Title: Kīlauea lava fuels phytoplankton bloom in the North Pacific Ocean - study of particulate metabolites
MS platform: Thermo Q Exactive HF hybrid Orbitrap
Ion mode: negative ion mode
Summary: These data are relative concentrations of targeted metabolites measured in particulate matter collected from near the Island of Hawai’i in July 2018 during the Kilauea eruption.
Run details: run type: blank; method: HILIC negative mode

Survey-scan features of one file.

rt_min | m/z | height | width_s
18.03 | 374.837 | 7.7e4 | 10
18.03 | 111.019 | 6.6e4 | 10
18.05 | 207.953 | 1.4e5 | 41
18.05 | 330.859 | 1.0e5 | 31
18.05 | 324.856 | 8.3e4 | 6
18.05 | 206.163 | 8.2e4 | 10
18.06 | 98.024 | 9.1e4 | 9
18.06 | 180.958 | 6.6e4 | 21
18.08 | 157.123 | 2.7e5 | 307
18.08 | 256.237 | 9.9e4 | 22
18.08 | 299.858 | 7.4e4 | 9
18.09 | 109.040 | 2.5e5 | 5
18.11 | 60.976 | 9.7e4 | 17
18.11 | 223.931 | 9.0e4 | 35
18.11 | 284.381 | 6.8e4 | 6
18.13 | 115.039 | 1.1e5 | 67
18.13 | 320.865 | 8.5e4 | 15
18.13 | 127.896 | 7.2e4 | 20
18.13 | 165.019 | 6.4e4 | 7
18.14 | 182.929 | 1.1e5 | 15
18.14 | 342.853 | 7.3e4 | 11
18.16 | 375.838 | 5.8e4 | 9
18.16 | 89.023 | 5.3e4 | 9
18.17 | 220.917 | 1.2e5 | 12
18.20 | 334.864 | 1.1e5 | 11
18.20 | 306.900 | 9.4e4 | 34
18.20 | 237.905 | 9.2e4 | 5
18.22 | 125.899 | 1.9e5 | 26
18.22 | 61.998 | 1.5e5 | 15
18.24 | 151.039 | 6.0e4 | 11
18.25 | 312.876 | 1.1e5 | 37
18.27 | 294.877 | 1.3e5 | 8
18.27 | 172.957 | 1.0e5 | 19
18.27 | 192.934 | 9.3e4 | 14
18.27 | 560.877 | 8.9e4 | 33
18.28 | 208.950 | 1.3e5 | 25
18.28 | 98.024 | 1.0e5 | 8
18.28 | 94.963 | 7.7e4 | 6
18.28 | 315.883 | 7.4e4 | 8
18.30 | 60.871 | 2.6e5 | 5
18.30 | 237.872 | 7.0e4 | 12
18.32 | 83.024 | 3.2e5 | 6
18.32 | 109.040 | 2.3e5 | 10
18.33 | 91.029 | 1.9e5 | 11
18.33 | 121.051 | 6.9e4 | 9
18.35 | 296.884 | 9.1e4 | 12
18.35 | 187.930 | 8.6e4 | 17
18.38 | 283.880 | 2.5e5 | 46
18.38 | 250.894 | 1.4e5 | 60
18.38 | 195.919 | 9.7e4 | 23
18.38 | 229.888 | 8.3e4 | 8
18.38 | 85.028 | 6.9e4 | 7
18.39 | 341.843 | 1.0e5 | 17
18.39 | 165.019 | 8.4e4 | 11
18.39 | 234.947 | 5.7e4 | 6
18.41 | 60.957 | 2.2e5 | 63
18.41 | 117.018 | 8.5e4 | 14
18.41 | 328.906 | 7.1e4 | 12
18.43 | 61.114 | 3.2e5 | 6
18.43 | 256.237 | 9.2e4 | 12
18.43 | 224.927 | 8.2e4 | 7
18.43 | 342.853 | 8.0e4 | 10
18.43 | 284.268 | 7.0e4 | 7
18.44 | 141.001 | 1.5e5 | 69
18.44 | 261.892 | 1.4e5 | 110
18.44 | 61.010 | 1.3e5 | 10
18.44 | 172.976 | 9.2e4 | 27
18.44 | 238.870 | 7.3e4 | 16
18.46 | 60.967 | 3.3e5 | 4
18.46 | 61.027 | 2.1e5 | 39
18.47 | 249.884 | 1.3e5 | 34
18.47 | 60.974 | 1.3e5 | 58
18.47 | 61.009 | 1.1e5 | 14
18.47 | 232.896 | 9.2e4 | 6
18.47 | 221.899 | 6.8e4 | 11
18.47 | 350.842 | 6.8e4 | 7
18.49 | 312.876 | 1.3e5 | 24
18.49 | 112.985 | 1.1e5 | 45
18.49 | 320.865 | 1.1e5 | 13
18.51 | 186.933 | 7.0e4 | 14
18.52 | 228.906 | 9.5e4 | 14
18.54 | 291.869 | 2.3e5 | 24
18.54 | 125.899 | 1.5e5 | 8
18.55 | 288.902 | 8.0e4 | 26
18.55 | 211.282 | 5.8e4 | 17
18.57 | 229.887 | 1.0e5 | 5
18.57 | 277.891 | 6.5e4 | 8
18.58 | 187.930 | 8.3e4 | 6
18.62 | 60.957 | 1.8e5 | 14
18.62 | 258.883 | 1.3e5 | 23
18.62 | 224.927 | 8.6e4 | 11
18.63 | 284.879 | 1.0e5 | 6
18.63 | 383.563 | 7.5e4 | 9
18.65 | 109.040 | 2.7e5 | 8
18.65 | 163.062 | 1.4e5 | 9
18.65 | 68.013 | 1.2e5 | 10
18.65 | 136.051 | 8.8e4 | 9
18.65 | 279.890 | 8.7e4 | 23
18.65 | 98.024 | 5.5e4 | 5
18.68 | 95.979 | 1.3e5 | 70
18.68 | 311.866 | 7.9e4 | 12
18.70 | 223.931 | 9.4e4 | 9
18.73 | 93.033 | 2.8e5 | 95
18.74 | 287.878 | 1.2e5 | 20
18.74 | 89.023 | 8.9e4 | 8
18.74 | 85.028 | 6.6e4 | 21
18.76 | 346.872 | 1.4e5 | 32
18.77 | 279.890 | 9.1e4 | 5
18.79 | 78.958 | 1.1e5 | 10
18.79 | 171.138 | 1.1e5 | 45
18.79 | 258.883 | 6.9e4 | 6
18.81 | 276.839 | 1.5e5 | 8
18.81 | 294.849 | 9.7e4 | 8
18.81 | 60.974 | 9.5e4 | 18
18.81 | 256.237 | 8.8e4 | 14
18.81 | 84.008 | 8.6e4 | 8
18.81 | 296.883 | 8.1e4 | 11
18.81 | 111.019 | 6.6e4 | 12
18.82 | 61.027 | 2.2e5 | 38
18.82 | 227.761 | 1.3e5 | 16
18.82 | 61.009 | 1.3e5 | 34
18.82 | 225.890 | 6.6e4 | 6
18.84 | 158.925 | 1.7e5 | 10
18.84 | 192.934 | 6.9e4 | 34
18.85 | 118.941 | 1.6e5 | 16
18.85 | 260.874 | 1.0e5 | 6
18.87 | 229.888 | 7.6e4 | 28
18.88 | 131.035 | 1.7e5 | 16
18.88 | 328.906 | 7.3e4 | 17
18.92 | 238.870 | 6.7e4 | 8
18.95 | 324.855 | 9.8e4 | 23
18.96 | 213.074 | 2.6e5 | 9
18.96 | 134.981 | 1.3e5 | 205
18.96 | 560.876 | 8.9e4 | 18
18.98 | 258.883 | 1.6e5 | 15
18.98 | 227.764 | 1.3e5 | 34
18.98 | 234.947 | 1.1e5 | 4
18.98 | 300.868 | 9.1e4 | 11
19.00 | 237.904 | 9.6e4 | 27
19.00 | 138.914 | 7.7e4 | 12
19.01 | 224.878 | 9.5e4 | 26
19.01 | 224.927 | 8.1e4 | 22
19.03 | 76.969 | 2.8e5 | 188
19.03 | 283.637 | 1.0e5 | 392
19.04 | 322.862 | 8.7e4 | 9
19.06 | 188.954 | 2.1e5 | 159
19.06 | 262.902 | 7.6e4 | 12
19.06 | 238.870 | 7.0e4 | 8
19.07 | 190.975 | 9.7e4 | 49
19.09 | 132.983 | 3.1e5 | 151
19.09 | 130.040 | 2.3e5 | 11
19.09 | 131.035 | 2.2e5 | 11
19.09 | 120.056 | 2.2e5 | 13
19.09 | 91.021 | 2.0e5 | 171
19.09 | 171.067 | 1.5e5 | 10
19.09 | 157.051 | 1.4e5 | 10
19.09 | 320.864 | 1.0e5 | 24
19.09 | 288.902 | 9.0e4 | 14
19.09 | 237.872 | 7.4e4 | 22
19.11 | 348.870 | 1.3e5 | 42
19.11 | 182.930 | 8.1e4 | 9
19.12 | 96.969 | 6.8e4 | 7
19.14 | 122.035 | 2.2e5 | 8
19.14 | 92.024 | 2.2e5 | 6
19.14 | 61.027 | 2.1e5 | 22
19.14 | 159.067 | 1.6e5 | 10
19.14 | 60.957 | 1.6e5 | 8
19.14 | 121.051 | 1.6e5 | 14
19.14 | 133.051 | 1.4e5 | 14
19.14 | 118.040 | 1.3e5 | 11
19.14 | 111.019 | 1.2e5 | 10
19.14 | 162.067 | 1.1e5 | 8
19.14 | 98.024 | 9.5e4 | 7
19.14 | 186.078 | 7.8e4 | 11
19.15 | 91.029 | 3.2e5 | 4
19.15 | 148.051 | 2.4e5 | 4
19.15 | 136.051 | 2.1e5 | 8
19.15 | 134.035 | 1.9e5 | 10
19.15 | 163.062 | 1.9e5 | 8
19.15 | 123.055 | 1.7e5 | 8
19.15 | 105.045 | 1.7e5 | 11
19.15 | 245.893 | 1.3e5 | 16
19.15 | 82.040 | 9.9e4 | 5
19.15 | 121.040 | 8.1e4 | 11
19.15 | 284.381 | 8.0e4 | 10
19.17 | 109.941 | 1.1e5 | 46
19.17 | 89.023 | 7.7e4 | 11
19.17 | 233.155 | 6.5e4 | 8
19.18 | 61.009 | 1.3e5 | 37
19.18 | 112.985 | 9.7e4 | 13
19.18 | 87.008 | 7.4e4 | 8
19.20 | 249.971 | 1.1e5 | 96
19.20 | 306.900 | 1.1e5 | 46
19.20 | 133.984 | 1.1e5 | 55
19.20 | 383.828 | 1.0e5 | 5
19.20 | 250.925 | 9.2e4 | 43
19.20 | 560.877 | 9.1e4 | 30
19.20 | 234.947 | 5.7e4 | 10
19.22 | 280.906 | 1.1e5 | 36
19.22 | 328.906 | 8.2e4 | 24
19.23 | 165.019 | 8.8e4 | 33
19.23 | 180.958 | 4.9e4 | 7
19.25 | 61.005 | 9.5e4 | 9
19.25 | 212.834 | 7.2e4 | 14
19.26 | 172.976 | 1.1e5 | 59
19.26 | 350.842 | 9.4e4 | 6
19.26 | 187.930 | 8.7e4 | 27
19.26 | 127.896 | 8.0e4 | 37
19.30 | 60.966 | 2.7e5 | 17
19.30 | 220.917 | 1.2e5 | 24
19.30 | 238.870 | 9.9e4 | 16
19.33 | 60.967 | 2.9e5 | 22
19.33 | 60.957 | 2.1e5 | 59
19.34 | 82.029 | 3.2e5 | 5
19.34 | 163.062 | 2.6e5 | 5
19.34 | 214.081 | 2.4e5 | 61
19.34 | 95.024 | 2.3e5 | 6
19.34 | 81.045 | 1.3e5 | 8
19.34 | 111.019 | 8.2e4 | 8
19.34 | 250.894 | 7.6e4 | 6
19.37 | 214.833 | 8.0e4 | 18
19.37 | 129.055 | 5.4e4 | 10
19.39 | 284.268 | 6.5e4 | 12
19.41 | 118.965 | 2.3e5 | 85
19.41 | 223.931 | 8.3e4 | 6
19.42 | 207.953 | 1.2e5 | 26
19.42 | 61.009 | 1.1e5 | 15
19.42 | 180.958 | 8.9e4 | 9
19.44 | 245.893 | 1.6e5 | 4
19.44 | 256.237 | 8.5e4 | 9
19.45 | 61.027 | 2.3e5 | 39
19.45 | 353.850 | 1.6e5 | 67
19.45 | 250.894 | 1.2e5 | 8
19.47 | 249.884 | 1.1e5 | 4
19.47 | 199.170 | 8.8e4 | 6
19.47 | 362.849 | 7.2e4 | 8
19.48 | 229.887 | 1.0e5 | 24
19.48 | 274.922 | 7.2e4 | 9
19.48 | 211.282 | 6.1e4 | 7
19.50 | 200.911 | 7.8e4 | 13
19.50 | 192.934 | 7.4e4 | 21
19.52 | 324.855 | 1.2e5 | 34
19.52 | 249.912 | 9.2e4 | 11
19.53 | 112.985 | 7.6e4 | 20
19.55 | 279.890 | 1.2e5 | 12
19.56 | 299.858 | 1.1e5 | 13
19.58 | 241.895 | 2.0e5 | 36
19.58 | 61.027 | 2.0e5 | 11
19.58 | 129.055 | 7.1e4 | 9
19.58 | 87.008 | 6.2e4 | 13
19.61 | 140.965 | 1.5e5 | 30
19.61 | 82.029 | 1.5e5 | 12
19.61 | 284.879 | 9.5e4 | 11
19.61 | 221.899 | 8.2e4 | 9
19.61 | 223.931 | 6.4e4 | 6
19.63 | 195.919 | 1.0e5 | 39
19.63 | 264.943 | 6.3e4 | 9
19.64 | 60.967 | 2.6e5 | 13
19.64 | 60.980 | 1.2e5 | 10
19.64 | 306.901 | 8.6e4 | 28
19.66 | 150.959 | 1.4e5 | 64
19.66 | 312.876 | 1.3e5 | 21
19.67 | 318.859 | 2.3e5 | 12
19.69 | 214.081 | 2.0e5 | 17
19.69 | 100.985 | 5.4e4 | 7
19.71 | 65.013 | 9.1e4 | 8
19.71 | 96.969 | 6.9e4 | 32
19.74 | 61.003 | 1.4e5 | 10
19.74 | 256.237 | 9.2e4 | 13
19.74 | 95.979 | 8.5e4 | 9
19.74 | 211.918 | 8.1e4 | 10
19.74 | 96.976 | 6.8e4 | 8
19.75 | 227.764 | 1.4e5 | 9
19.75 | 228.905 | 1.2e5 | 24
19.75 | 120.056 | 7.9e4 | 7
19.77 | 68.013 | 1.5e5 | 5
19.77 | 81.045 | 7.7e4 | 9
19.77 | 186.933 | 7.2e4 | 22
19.80 | 237.905 | 1.2e5 | 6
19.80 | 224.927 | 1.2e5 | 55
19.80 | 220.917 | 8.6e4 | 10
19.82 | 61.002 | 2.8e5 | 7
19.82 | 249.912 | 1.0e5 | 9
19.82 | 112.985 | 8.7e4 | 26
19.83 | 194.868 | 6.7e4 | 13
19.85 | 127.896 | 1.1e5 | 16
19.85 | 224.878 | 9.3e4 | 32
19.85 | 187.930 | 8.1e4 | 5
19.85 | 274.882 | 5.6e4 | 10
19.86 | 60.979 | 1.0e5 | 12
19.86 | 95.979 | 8.1e4 | 25
19.88 | 166.050 | 6.6e4 | 14
19.90 | 121.051 | 1.6e5 | 22
19.90 | 61.010 | 1.2e5 | 21
19.90 | 249.971 | 1.2e5 | 104
19.90 | 342.853 | 9.2e4 | 20
19.90 | 245.893 | 9.2e4 | 28
19.90 | 199.170 | 9.2e4 | 30
19.90 | 328.906 | 7.7e4 | 11
19.90 | 212.873 | 5.6e4 | 9
19.91 | 61.003 | 2.9e5 | 9
19.91 | 132.056 | 2.2e5 | 12
19.91 | 214.081 | 2.1e5 | 17
19.91 | 68.013 | 1.6e5 | 10
19.91 | 145.051 | 1.5e5 | 7
19.91 | 85.028 | 9.2e4 | 8
19.93 | 136.051 | 1.5e5 | 8
19.93 | 82.029 | 1.2e5 | 6
19.93 | 92.024 | 1.0e5 | 10
19.93 | 120.056 | 1.0e5 | 8
19.93 | 129.055 | 8.0e4 | 9
19.94 | 65.013 | 1.7e5 | 8
19.94 | 148.051 | 1.5e5 | 8
19.94 | 171.067 | 1.1e5 | 6
19.94 | 122.035 | 1.1e5 | 7
19.94 | 131.035 | 1.0e5 | 7
19.94 | 98.024 | 9.8e4 | 16
19.94 | 61.008 | 9.7e4 | 10
19.94 | 286.890 | 8.7e4 | 8
19.96 | 60.974 | 1.2e5 | 20
19.96 | 284.381 | 9.1e4 | 12
19.96 | 284.268 | 8.8e4 | 7
19.96 | 143.915 | 7.6e4 | 11
19.98 | 89.023 | 9.3e4 | 32
20.01 | 60.957 | 1.8e5 | 22
20.01 | 560.877 | 8.5e4 | 13
20.01 | 87.008 | 7.9e4 | 6
20.02 | 192.934 | 1.0e5 | 12
20.04 | 315.884 | 1.0e5 | 12
20.04 | 219.175 | 9.4e4 | 9
20.04 | 211.917 | 8.4e4 | 9
20.05 | 341.843 | 5.0e4 | 9
20.07 | 346.872 | 1.2e5 | 81
20.09 | 238.908 | 1.9e5 | 41
20.09 | 240.871 | 1.3e5 | 10
20.09 | 60.975 | 8.5e4 | 10
20.12 | 250.894 | 1.6e5 | 35
20.12 | 163.062 | 1.1e5 | 15
20.12 | 238.870 | 9.0e4 | 10
20.12 | 186.933 | 8.9e4 | 7
20.12 | 342.852 | 8.6e4 | 8
20.12 | 288.902 | 8.5e4 | 15
20.12 | 85.028 | 7.1e4 | 9
20.13 | 227.760 | 1.3e5 | 6
20.13 | 328.906 | 9.2e4 | 42
20.13 | 200.912 | 8.1e4 | 20
20.15 | 132.056 | 2.3e5 | 9
20.15 | 361.839 | 7.8e4 | 22
20.15 | 148.112 | 4.7e4 | 9
20.16 | 290.866 | 1.3e5 | 21
20.20 | 306.900 | 1.0e5 | 11
20.21 | 229.887 | 1.1e5 | 16
20.24 | 61.027 | 2.3e5 | 40
20.24 | 224.927 | 1.4e5 | 14
20.24 | 284.381 | 1.3e5 | 22
20.24 | 244.904 | 9.0e4 | 15
20.24 | 341.843 | 7.0e4 | 9
20.26 | 256.237 | 9.1e4 | 32
20.26 | 283.630 | 8.7e4 | 59
20.26 | 224.878 | 8.5e4 | 16
20.32 | 211.918 | 8.2e4 | 11
20.34 | 214.082 | 2.3e5 | 19
20.34 | 127.896 | 9.4e4 | 11
20.34 | 348.858 | 8.7e4 | 15
20.34 | 223.931 | 8.6e4 | 10
20.34 | 143.915 | 8.2e4 | 16
20.36 | 61.027 | 1.7e5 | 10
20.36 | 165.019 | 1.2e5 | 12
20.36 | 306.900 | 7.8e4 | 9
20.36 | 229.887 | 7.6e4 | 4
20.37 | 61.009 | 1.3e5 | 36
20.37 | 227.758 | 9.7e4 | 10
20.37 | 330.859 | 8.0e4 | 27
20.37 | 372.872 | 7.0e4 | 9
20.39 | 220.917 | 1.1e5 | 22
20.39 | 89.023 | 7.3e4 | 14
20.39 | 234.948 | 6.4e4 | 6
20.40 | 195.919 | 1.3e5 | 15
20.40 | 133.051 | 1.0e5 | 12
20.40 | 98.024 | 1.0e5 | 12
20.40 | 279.890 | 9.8e4 | 21
20.40 | 90.009 | 9.4e4 | 15
20.40 | 100.985 | 7.8e4 | 5
20.42 | 227.763 | 1.5e5 | 47
20.43 | 282.898 | 1.1e5 | 6
20.43 | 228.905 | 9.2e4 | 14
20.45 | 314.882 | 2.4e5 | 86
20.45 | 65.013 | 1.8e5 | 9
20.45 | 284.879 | 9.6e4 | 8
20.45 | 87.008 | 7.3e4 | 7
20.45 | 108.019 | 6.6e4 | 14
20.47 | 245.893 | 7.5e4 | 11
20.48 | 237.905 | 1.5e5 | 33
20.50 | 122.035 | 1.6e5 | 18
20.50 | 294.878 | 1.2e5 | 39
20.51 | 76.990 | 2.2e5 | 78
20.53 | 61.010 | 1.4e5 | 23
20.53 | 312.876 | 1.1e5 | 9
20.54 | 95.979 | 9.7e4 | 30
20.54 | 229.887 | 7.3e4 | 11
